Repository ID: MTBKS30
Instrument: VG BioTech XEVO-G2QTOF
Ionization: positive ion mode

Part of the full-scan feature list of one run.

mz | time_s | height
476.186 | 250 | 7.0e2
317.059 | 251 | 6.1e2
504.252 | 252 | 1.6e3
289.061 | 252 | 1.7e3
633.117 | 252 | 5.7e2
1189.334 | 252 | 5.3e2
372.211 | 252 | 6.6e2
211.168 | 252 | 5.2e2
624.293 | 253 | 5.1e2
414.237 | 253 | 8.8e2
624.282 | 253 | 6.4e2
442.264 | 253 | 1.2e3
609.292 | 254 | 9.8e2
303.052 | 254 | 6.1e2
611.163 | 254 | 5.4e2
207.138 | 254 | 1.1e3
318.063 | 254 | 5.7e2
627.180 | 254 | 7.9e2
318.075 | 254 | 7.0e2
295.100 | 254 | 5.5e2
406.206 | 254 | 7.1e2
318.069 | 255 | 8.8e2
414.238 | 255 | 5.4e2
480.122 | 255 | 7.8e2
665.206 | 255 | 7.9e2
1203.445 | 255 | 8.9e2
591.281 | 255 | 6.4e2
1122.488 | 255 | 5.6e2
597.165 | 255 | 5.7e2
622.382 | 255 | 5.3e2
1121.492 | 255 | 1.1e3
405.278 | 255 | 1.2e3
503.268 | 255 | 1.1e3
593.297 | 255 | 1.0e3
175.148 | 255 | 7.9e2
586.233 | 255 | 5.8e2
665.215 | 255 | 5.5e2
504.262 | 255 | 5.1e2
783.415 | 256 | 7.9e2
1121.517 | 256 | 7.9e2
